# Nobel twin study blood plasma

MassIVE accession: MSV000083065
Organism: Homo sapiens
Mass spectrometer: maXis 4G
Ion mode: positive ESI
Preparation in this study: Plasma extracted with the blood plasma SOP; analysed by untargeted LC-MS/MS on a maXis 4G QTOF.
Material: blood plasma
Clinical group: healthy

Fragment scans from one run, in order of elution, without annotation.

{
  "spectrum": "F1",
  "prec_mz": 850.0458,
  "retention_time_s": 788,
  "Mz": [86.098, 133.976, 146.981, 184.075, 236.968, 273.105, 299.056, 319.937, 355.068, 356.917, 361.024, 371.104, 558.269, 665.448, 665.516, 667.528, 668.472, 669.551, 789.504, 790.496, 791.511, 792.526, 808.002, 809.014, 834.596, 835.676, 846.631, 847.623],
  "ab": [5, 5, 15, 83, 6, 4, 5, 6, 6, 5, 9, 11, 5, 5, 17, 34, 8, 5, 5, 7, 10, 6, 100, 13, 10, 4, 10, 12]
}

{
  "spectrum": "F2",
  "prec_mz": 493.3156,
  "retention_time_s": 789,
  "Mz": [80.949, 82.945, 111.116, 141.126, 153.091, 164.150, 166.052, 179.105, 184.060, 191.077, 237.110, 248.787, 283.077, 288.115, 290.802, 296.166, 318.793, 321.892, 334.801, 336.798, 358.166, 408.787, 409.279, 487.819, 489.814, 491.296, 491.410, 493.318],
  "ab": [4, 4, 5, 4, 5, 5, 5, 5, 4, 8, 4, 4, 4, 4, 6, 5, 11, 4, 4, 4, 4, 4, 4, 6, 8, 10, 7, 100]
}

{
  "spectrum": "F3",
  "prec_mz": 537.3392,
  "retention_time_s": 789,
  "Mz": [99.081, 107.087, 124.122, 131.090, 137.136, 156.078, 190.902, 202.071, 212.836, 218.080, 237.240, 246.807, 279.139, 285.054, 311.298, 318.807, 357.175, 366.997, 381.806, 420.254, 422.799, 453.788, 489.816, 498.523, 500.300, 535.277, 535.325, 537.338],
  "ab": [6, 6, 5, 5, 4, 4, 6, 4, 5, 5, 5, 4, 6, 5, 5, 7, 5, 6, 6, 6, 4, 5, 19, 4, 5, 4, 8, 100]
}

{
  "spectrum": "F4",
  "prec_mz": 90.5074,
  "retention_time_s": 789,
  "Mz": [78.999, 88.003],
  "ab": [34, 100]
}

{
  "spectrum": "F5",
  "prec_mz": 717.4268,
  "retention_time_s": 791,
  "Mz": [81.070, 113.060, 151.114, 174.158, 184.075, 185.097, 222.113, 261.143, 269.849, 277.152, 307.295, 337.910, 369.341, 385.840, 439.035, 441.217, 479.155, 495.258, 497.279, 498.282, 498.309, 506.376, 551.339, 575.510, 576.528, 712.798, 715.606, 717.432],
  "ab": [11, 10, 10, 10, 100, 11, 10, 11, 14, 16, 16, 10, 17, 12, 14, 23, 14, 25, 75, 24, 16, 11, 16, 28, 12, 12, 23, 95]
}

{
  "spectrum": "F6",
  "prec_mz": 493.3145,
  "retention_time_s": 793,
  "Mz": [80.947, 83.085, 142.043, 158.960, 159.094, 178.097, 184.075, 197.077, 199.866, 206.879, 251.125, 255.098, 265.895, 267.110, 292.000, 301.823, 318.800, 319.795, 374.975, 419.197, 428.815, 433.233, 454.655, 489.807, 490.206, 491.252, 491.301, 493.318],
  "ab": [5, 5, 4, 4, 4, 4, 3, 4, 6, 4, 4, 4, 4, 4, 5, 4, 5, 8, 3, 4, 4, 4, 3, 9, 5, 4, 7, 100]
}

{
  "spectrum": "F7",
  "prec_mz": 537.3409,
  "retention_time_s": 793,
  "Mz": [104.106, 111.116, 138.094, 139.042, 141.975, 198.130, 218.869, 282.281, 283.282, 284.288, 299.304, 300.321, 365.173, 373.085, 381.795, 397.747, 426.790, 444.818, 466.786, 471.820, 474.297, 477.302, 480.283, 481.267, 489.806, 535.338, 535.402, 537.337],
  "ab": [4, 5, 7, 5, 5, 4, 5, 23, 8, 4, 7, 5, 6, 4, 4, 4, 12, 4, 4, 4, 5, 4, 4, 4, 13, 4, 4, 100]
}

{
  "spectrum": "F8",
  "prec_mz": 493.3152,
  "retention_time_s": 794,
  "Mz": [82.948, 109.101, 149.132, 153.135, 163.147, 188.876, 214.803, 231.070, 266.100, 274.806, 284.809, 310.029, 334.808, 381.795, 385.154, 415.760, 419.237, 421.305, 451.208, 453.303, 470.978, 489.809, 490.219, 490.284, 490.824, 491.179, 491.308, 493.315],
  "ab": [5, 4, 4, 4, 6, 4, 4, 4, 5, 4, 5, 4, 5, 6, 4, 5, 4, 5, 4, 5, 5, 6, 4, 5, 5, 5, 4, 100]
}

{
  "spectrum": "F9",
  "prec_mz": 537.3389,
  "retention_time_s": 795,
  "Mz": [109.099, 111.044, 114.945, 135.117, 151.080, 169.050, 178.071, 180.874, 200.790, 211.011, 214.123, 243.086, 255.966, 261.257, 282.278, 283.286, 299.304, 307.803, 339.035, 368.782, 378.199, 455.330, 470.688, 489.847, 507.817, 517.460, 535.277, 537.341],
  "ab": [3, 3, 3, 4, 4, 3, 3, 6, 3, 3, 4, 3, 3, 3, 14, 4, 4, 3, 3, 3, 3, 3, 5, 3, 3, 4, 3, 100]
}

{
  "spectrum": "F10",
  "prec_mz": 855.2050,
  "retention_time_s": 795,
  "Mz": [83.089, 167.055, 184.074, 225.071, 267.001, 281.049, 282.047, 283.048, 285.010, 299.059, 300.065, 305.984, 306.978, 341.008, 355.069, 356.067, 371.100, 372.102, 373.109, 375.084, 447.127, 673.511, 790.585, 834.595, 851.608, 852.582, 853.618, 855.205],
  "ab": [8, 9, 92, 9, 15, 18, 9, 14, 11, 17, 11, 20, 8, 8, 21, 9, 15, 27, 9, 12, 13, 9, 8, 17, 19, 10, 9, 100]
}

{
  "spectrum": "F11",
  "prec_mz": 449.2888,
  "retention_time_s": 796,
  "Mz": [75.045, 82.941, 97.099, 155.067, 165.096, 167.073, 179.020, 179.145, 181.090, 199.099, 211.028, 217.072, 217.119, 280.975, 291.171, 300.049, 337.144, 341.182, 377.341, 393.770, 422.710, 429.376, 429.416, 430.384, 447.281, 447.377, 447.457, 449.291],
  "ab": [7, 5, 6, 5, 7, 6, 4, 5, 4, 5, 5, 5, 5, 6, 5, 5, 5, 9, 5, 6, 10, 7, 6, 6, 8, 15, 5, 100]
}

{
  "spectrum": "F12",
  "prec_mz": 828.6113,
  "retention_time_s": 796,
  "Mz": [184.074, 185.077, 808.589, 810.600, 811.603, 812.613, 826.600, 828.615],
  "ab": [100, 6, 8, 32, 12, 5, 4, 9]
}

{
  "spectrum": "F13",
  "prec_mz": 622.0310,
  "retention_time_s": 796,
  "Mz": [125.993, 171.954, 190.908, 212.915, 228.906, 248.919, 254.929, 264.272, 270.923, 274.739, 307.950, 311.949, 350.205, 352.936, 393.986, 395.212, 438.287, 475.995, 477.986, 540.004, 541.041, 558.036, 578.626, 619.404, 619.522, 620.448, 620.505, 622.033],
  "ab": [6, 5, 8, 6, 4, 9, 4, 10, 8, 5, 5, 8, 4, 6, 7, 5, 4, 6, 9, 8, 5, 5, 5, 6, 5, 4, 8, 100]
}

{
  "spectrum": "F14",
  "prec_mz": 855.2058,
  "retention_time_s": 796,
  "Mz": [146.984, 184.076, 223.065, 281.051, 282.050, 283.043, 285.013, 287.007, 299.061, 307.987, 355.070, 356.075, 357.069, 359.026, 360.027, 371.105, 372.103, 373.097, 374.101, 430.090, 445.118, 446.132, 447.110, 834.599, 851.591, 852.520, 852.586, 855.204],
  "ab": [8, 41, 13, 10, 8, 7, 8, 10, 16, 5, 19, 18, 6, 14, 7, 21, 18, 8, 7, 6, 16, 8, 7, 9, 9, 7, 9, 100]
}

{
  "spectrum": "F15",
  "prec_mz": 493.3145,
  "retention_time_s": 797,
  "Mz": [81.072, 108.079, 112.126, 123.067, 130.995, 134.868, 206.037, 216.871, 223.188, 227.915, 249.150, 260.792, 269.141, 274.815, 281.798, 298.833, 316.799, 318.810, 325.815, 336.798, 362.926, 364.141, 367.804, 435.175, 489.806, 491.287, 491.420, 493.313],
  "ab": [3, 5, 3, 3, 4, 3, 3, 3, 3, 3, 4, 4, 4, 4, 3, 4, 3, 6, 7, 8, 4, 3, 4, 5, 12, 7, 7, 100]
}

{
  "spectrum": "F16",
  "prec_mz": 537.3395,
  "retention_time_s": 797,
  "Mz": [119.085, 121.103, 123.043, 136.974, 152.083, 160.949, 162.890, 163.147, 171.062, 203.143, 205.058, 209.122, 255.059, 282.283, 296.124, 330.323, 343.071, 375.188, 381.780, 393.201, 454.099, 471.798, 488.817, 489.813, 513.006, 535.284, 535.341, 537.339],
  "ab": [3, 4, 5, 4, 4, 3, 4, 3, 3, 3, 4, 5, 5, 11, 4, 4, 4, 3, 4, 3, 4, 4, 4, 9, 4, 7, 6, 100]
}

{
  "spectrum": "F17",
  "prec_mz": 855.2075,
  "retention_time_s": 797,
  "Mz": [184.075, 207.032, 223.065, 225.046, 266.995, 268.995, 285.011, 299.064, 300.061, 301.061, 305.982, 355.070, 356.076, 357.068, 360.028, 371.104, 372.105, 373.102, 374.107, 445.120, 446.121, 447.123, 448.121, 851.497, 851.607, 852.504, 852.610, 855.207],
  "ab": [26, 6, 6, 8, 6, 6, 6, 12, 8, 9, 5, 12, 15, 12, 5, 29, 18, 14, 5, 10, 11, 5, 7, 5, 9, 6, 9, 100]
}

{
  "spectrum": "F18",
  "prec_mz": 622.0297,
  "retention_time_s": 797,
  "Mz": [80.949, 95.088, 167.941, 183.957, 190.900, 237.112, 237.238, 264.268, 267.937, 288.926, 289.951, 290.924, 293.110, 313.070, 343.236, 371.178, 371.967, 393.971, 395.975, 396.859, 453.245, 455.981, 511.268, 539.996, 619.332, 619.415, 619.520, 622.034],
  "ab": [4, 5, 6, 5, 9, 5, 5, 5, 10, 7, 9, 7, 6, 5, 5, 5, 5, 7, 7, 5, 6, 7, 5, 10, 4, 11, 7, 100]
}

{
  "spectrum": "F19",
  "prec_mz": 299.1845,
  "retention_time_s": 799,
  "Mz": [80.948, 186.115, 203.874, 225.224, 234.980, 247.110, 252.137, 253.024, 253.168, 265.870, 277.910, 297.187, 299.187],
  "ab": [10, 8, 9, 13, 6, 7, 10, 7, 7, 9, 6, 9, 100]
}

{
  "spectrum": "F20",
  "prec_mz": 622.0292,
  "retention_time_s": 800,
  "Mz": [102.122, 137.966, 138.071, 156.979, 183.958, 184.071, 203.989, 204.970, 227.921, 254.260, 264.275, 269.940, 277.246, 280.261, 411.988, 475.987, 477.997, 495.996, 540.013, 558.002, 577.048, 583.459, 603.567, 605.598, 618.562, 619.430, 619.518, 622.031],
  "ab": [4, 4, 5, 4, 4, 6, 4, 6, 5, 5, 6, 4, 5, 5, 5, 6, 6, 6, 7, 9, 5, 4, 5, 5, 8, 4, 4, 100]
}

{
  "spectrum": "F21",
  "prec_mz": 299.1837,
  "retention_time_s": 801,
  "Mz": [82.936, 85.028, 104.108, 107.082, 140.043, 152.955, 154.059, 179.106, 202.096, 216.119, 223.172, 234.234, 240.120, 253.180, 253.956, 262.047, 267.881, 275.918, 297.183, 299.186],
  "ab": [5, 7, 7, 4, 10, 6, 7, 5, 5, 7, 5, 6, 5, 4, 6, 4, 4, 7, 6, 100]
}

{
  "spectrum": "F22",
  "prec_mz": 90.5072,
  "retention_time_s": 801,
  "Mz": [79.000, 88.005, 89.001],
  "ab": [34, 100, 12]
}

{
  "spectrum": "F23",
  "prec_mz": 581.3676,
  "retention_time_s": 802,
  "Mz": [80.948, 83.087, 117.960, 121.103, 126.996, 179.151, 190.900, 200.068, 219.210, 227.084, 241.190, 244.124, 294.279, 303.145, 312.215, 357.142, 368.951, 388.121, 401.347, 439.026, 453.293, 486.175, 517.784, 523.280, 571.953, 579.440, 579.656, 581.368],
  "ab": [10, 9, 6, 8, 8, 9, 9, 10, 6, 6, 8, 7, 6, 8, 6, 6, 6, 6, 6, 7, 7, 7, 6, 6, 7, 7, 6, 100]
}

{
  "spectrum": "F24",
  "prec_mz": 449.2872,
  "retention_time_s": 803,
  "Mz": [165.091, 181.088, 185.042, 189.040, 190.999, 212.995, 237.109, 258.951, 264.272, 282.142, 282.829, 284.799, 287.120, 294.150, 342.769, 354.823, 375.177, 384.753, 394.331, 400.183, 404.985, 418.361, 419.233, 424.809, 446.324, 447.112, 447.272, 449.286],
  "ab": [17, 11, 9, 10, 9, 9, 8, 9, 9, 8, 9, 9, 11, 11, 9, 11, 11, 9, 9, 10, 8, 9, 9, 9, 9, 8, 8, 100]
}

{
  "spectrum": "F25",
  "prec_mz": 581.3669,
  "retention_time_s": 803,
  "Mz": [82.949, 142.061, 143.073, 165.087, 184.890, 208.915, 209.037, 215.093, 220.848, 245.153, 277.135, 282.287, 309.129, 353.277, 355.339, 414.184, 432.751, 435.206, 441.400, 451.214, 485.771, 520.492, 527.487, 535.233, 561.598, 579.346, 579.678, 581.363],
  "ab": [7, 6, 6, 6, 6, 6, 8, 6, 9, 7, 6, 7, 7, 6, 9, 6, 8, 6, 6, 6, 7, 6, 6, 6, 6, 14, 6, 100]
}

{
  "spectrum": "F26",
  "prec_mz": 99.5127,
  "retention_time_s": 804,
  "Mz": [79.997, 88.005, 88.046, 97.010, 98.007],
  "ab": [16, 52, 5, 100, 10]
}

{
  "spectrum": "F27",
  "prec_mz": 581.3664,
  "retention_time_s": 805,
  "Mz": [109.102, 111.115, 121.069, 133.103, 138.909, 172.066, 177.081, 189.004, 193.165, 199.098, 275.923, 278.220, 281.907, 284.807, 365.000, 417.413, 466.156, 479.218, 484.300, 495.928, 509.606, 530.341, 535.505, 543.484, 559.368, 578.636, 579.497, 581.368],
  "ab": [5, 5, 5, 4, 5, 6, 4, 5, 4, 6, 5, 4, 4, 4, 5, 4, 4, 4, 5, 4, 4, 4, 4, 5, 5, 4, 4, 100]
}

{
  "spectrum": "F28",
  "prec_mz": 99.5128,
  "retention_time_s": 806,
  "Mz": [78.999, 88.005, 89.001, 89.028, 93.002, 93.033, 96.974, 97.011, 98.005],
  "ab": [14, 92, 14, 7, 17, 6, 10, 100, 25]
}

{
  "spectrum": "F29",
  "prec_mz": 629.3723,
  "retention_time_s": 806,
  "Mz": [101.073, 123.042, 132.103, 138.055, 139.039, 171.061, 171.106, 183.063, 190.901, 209.917, 215.055, 221.205, 231.033, 264.266, 282.272, 336.130, 378.033, 449.439, 487.393, 510.214, 545.008, 613.547, 626.400, 626.825, 627.295, 627.389, 627.438, 629.375],
  "ab": [5, 9, 5, 4, 7, 8, 5, 4, 9, 4, 4, 4, 5, 11, 5, 6, 5, 5, 6, 5, 4, 8, 23, 9, 8, 6, 7, 100]
}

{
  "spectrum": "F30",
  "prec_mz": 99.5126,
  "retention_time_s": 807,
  "Mz": [76.937, 84.000, 88.004, 89.002, 97.011, 98.007],
  "ab": [11, 8, 45, 17, 100, 22]
}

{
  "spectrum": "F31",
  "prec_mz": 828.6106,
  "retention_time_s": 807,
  "Mz": [124.999, 146.981, 184.074, 185.076, 305.983, 810.602, 811.602, 828.614],
  "ab": [11, 6, 100, 7, 6, 16, 9, 7]
}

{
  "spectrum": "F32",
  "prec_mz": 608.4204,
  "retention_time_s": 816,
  "Mz": [109.103, 119.085, 126.072, 161.011, 175.128, 190.905, 197.080, 253.274, 264.279, 265.272, 268.822, 270.024, 291.133, 310.065, 321.131, 337.021, 368.389, 425.150, 430.907, 441.741, 469.183, 542.211, 558.542, 605.594, 605.794, 606.619, 606.869, 608.423],
  "ab": [10, 12, 10, 10, 12, 19, 12, 11, 22, 12, 13, 11, 13, 10, 16, 10, 13, 12, 12, 11, 11, 14, 13, 17, 12, 13, 12, 100]
}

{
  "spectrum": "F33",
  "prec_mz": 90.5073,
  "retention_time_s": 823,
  "Mz": [79.000, 79.995, 88.005, 88.088],
  "ab": [35, 32, 100, 43]
}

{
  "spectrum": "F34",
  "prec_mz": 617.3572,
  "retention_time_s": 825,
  "Mz": [81.070, 109.104, 179.958, 184.889, 203.140, 219.177, 220.177, 229.028, 233.041, 239.134, 243.043, 259.166, 269.943, 274.933, 286.908, 299.122, 302.178, 341.156, 342.782, 375.328, 388.154, 527.253, 571.466, 614.549, 615.337, 615.547, 615.588, 617.363],
  "ab": [28, 28, 24, 24, 37, 57, 23, 22, 30, 37, 31, 51, 33, 23, 24, 30, 30, 24, 35, 24, 24, 27, 27, 26, 24, 25, 50, 100]
}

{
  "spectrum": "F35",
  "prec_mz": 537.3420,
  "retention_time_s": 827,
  "Mz": [195.098, 201.013, 206.891, 208.819, 237.112, 249.152, 254.806, 261.272, 267.810, 270.975, 279.282, 282.280, 283.048, 283.804, 284.059, 285.018, 285.827, 307.192, 372.114, 375.206, 401.061, 408.749, 453.791, 471.798, 489.810, 515.025, 535.397, 537.338],
  "ab": [6, 6, 7, 6, 6, 8, 8, 7, 8, 8, 6, 13, 6, 7, 6, 10, 8, 6, 8, 8, 6, 9, 7, 10, 21, 10, 8, 100]
}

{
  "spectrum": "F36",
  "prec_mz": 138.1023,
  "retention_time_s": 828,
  "Mz": [79.020, 80.025, 80.950, 119.953, 122.084, 138.105],
  "ab": [12, 19, 16, 7, 17, 100]
}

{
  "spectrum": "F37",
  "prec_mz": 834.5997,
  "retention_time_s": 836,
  "Mz": [86.097, 124.996, 146.983, 164.994, 184.074, 185.077, 629.534, 649.518, 650.563, 652.550, 774.614, 775.511, 775.557, 776.591, 798.363, 812.605, 832.503, 832.598, 834.597],
  "ab": [7, 6, 41, 5, 100, 8, 9, 5, 8, 8, 4, 5, 5, 7, 4, 4, 4, 31, 77]
}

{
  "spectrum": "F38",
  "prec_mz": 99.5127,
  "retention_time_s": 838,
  "Mz": [78.998, 88.004, 97.011],
  "ab": [11, 17, 100]
}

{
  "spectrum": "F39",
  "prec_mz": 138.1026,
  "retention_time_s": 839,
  "Mz": [80.944, 82.069, 98.069, 122.083, 138.105],
  "ab": [15, 14, 11, 10, 100]
}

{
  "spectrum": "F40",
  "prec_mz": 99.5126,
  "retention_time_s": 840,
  "Mz": [78.981, 83.997, 88.005, 88.045, 97.011],
  "ab": [16, 30, 47, 18, 100]
}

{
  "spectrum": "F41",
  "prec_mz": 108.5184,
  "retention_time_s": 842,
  "Mz": [100.466, 104.947, 108.518],
  "ab": [95, 90, 100]
}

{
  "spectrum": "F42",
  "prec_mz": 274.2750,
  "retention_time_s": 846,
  "Mz": [80.949, 107.968, 132.071, 135.968, 147.065, 147.996, 190.069, 191.874, 191.895, 206.898, 215.104, 215.133, 219.024, 228.127, 236.099, 249.959, 256.264, 274.277],
  "ab": [5, 12, 4, 4, 3, 3, 4, 5, 3, 4, 3, 6, 3, 3, 4, 5, 7, 100]
}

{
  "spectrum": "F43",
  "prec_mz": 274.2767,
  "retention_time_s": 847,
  "Mz": [80.949, 83.893, 133.932, 137.973, 143.949, 151.945, 170.037, 188.089, 199.920, 200.942, 212.227, 215.998, 217.048, 218.098, 228.231, 230.142, 238.975, 256.267, 269.871, 274.275],
  "ab": [5, 5, 3, 6, 3, 4, 4, 4, 4, 4, 3, 5, 2, 5, 5, 4, 3, 14, 3, 100]
}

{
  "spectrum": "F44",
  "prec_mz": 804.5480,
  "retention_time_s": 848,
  "Mz": [86.095, 125.001, 128.086, 146.982, 184.075, 185.077, 621.473, 623.522, 624.576, 625.513, 801.656, 802.534, 804.559],
  "ab": [16, 9, 5, 42, 100, 4, 6, 4, 9, 10, 6, 7, 26]
}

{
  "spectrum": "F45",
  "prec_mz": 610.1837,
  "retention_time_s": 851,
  "Mz": [80.948, 101.074, 140.069, 149.045, 167.055, 173.990, 198.851, 221.088, 239.095, 267.009, 268.994, 281.051, 283.280, 285.011, 286.009, 299.067, 301.051, 326.977, 344.982, 355.072, 373.248, 400.991, 414.464, 418.998, 419.996, 577.122, 607.328, 610.186],
  "ab": [14, 11, 10, 35, 18, 23, 10, 24, 21, 11, 15, 52, 11, 41, 23, 17, 11, 11, 10, 100, 11, 15, 10, 15, 21, 13, 10, 51]
}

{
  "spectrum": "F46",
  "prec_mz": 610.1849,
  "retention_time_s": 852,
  "Mz": [80.948, 82.947, 90.987, 91.059, 149.046, 150.044, 168.037, 221.085, 239.102, 244.101, 245.176, 267.000, 267.994, 269.981, 281.048, 285.005, 286.139, 299.064, 302.083, 303.017, 355.011, 355.070, 356.074, 384.976, 389.145, 402.958, 491.107, 610.188],
  "ab": [17, 14, 16, 16, 15, 15, 14, 22, 40, 14, 14, 18, 14, 15, 17, 30, 14, 38, 16, 17, 18, 57, 64, 14, 15, 20, 16, 100]
}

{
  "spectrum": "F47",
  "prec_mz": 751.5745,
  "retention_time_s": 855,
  "Mz": [97.065, 104.106, 115.053, 124.075, 124.997, 148.087, 150.055, 175.035, 184.077, 190.021, 198.865, 216.923, 262.126, 346.980, 361.274, 368.335, 369.354, 377.197, 390.277, 420.985, 497.871, 536.816, 568.505, 569.515, 610.537, 692.493, 749.603, 751.567],
  "ab": [10, 8, 8, 13, 12, 8, 8, 8, 58, 9, 8, 13, 11, 10, 9, 11, 10, 12, 24, 10, 12, 11, 48, 42, 9, 27, 11, 100]
}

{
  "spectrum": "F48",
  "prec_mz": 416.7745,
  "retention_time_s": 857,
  "Mz": [80.948, 82.946, 137.098, 151.001, 184.887, 190.903, 196.870, 198.879, 210.079, 223.093, 244.963, 249.933, 251.246, 279.297, 303.099, 303.133, 309.279, 315.106, 332.823, 361.158, 371.231, 372.728, 376.003, 378.000, 386.197, 397.153, 397.263, 415.235],
  "ab": [100, 46, 20, 17, 11, 22, 19, 20, 16, 20, 13, 15, 19, 15, 11, 27, 16, 12, 15, 13, 18, 15, 14, 12, 14, 16, 12, 13]
}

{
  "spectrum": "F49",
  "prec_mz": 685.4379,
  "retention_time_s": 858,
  "Mz": [80.949, 149.021, 173.011, 184.076, 184.886, 198.864, 217.108, 231.071, 237.145, 256.827, 259.064, 287.019, 290.827, 296.124, 318.214, 325.124, 433.069, 457.823, 458.696, 465.224, 496.276, 523.800, 613.423, 627.223, 666.594, 671.970, 682.231, 685.432],
  "ab": [17, 6, 5, 8, 6, 5, 6, 5, 5, 4, 5, 5, 5, 5, 5, 5, 5, 5, 5, 6, 6, 7, 5, 5, 5, 6, 5, 100]
}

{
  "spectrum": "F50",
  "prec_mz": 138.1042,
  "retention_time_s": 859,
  "Mz": [80.947, 96.042, 116.969, 119.063, 121.064, 122.070, 123.078, 135.881, 138.103],
  "ab": [56, 15, 12, 18, 9, 25, 20, 18, 100]
}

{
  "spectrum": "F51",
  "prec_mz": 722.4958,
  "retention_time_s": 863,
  "Mz": [439.206, 495.269, 551.331, 663.457, 664.457, 685.436, 686.441],
  "ab": [6, 9, 7, 13, 9, 100, 29]
}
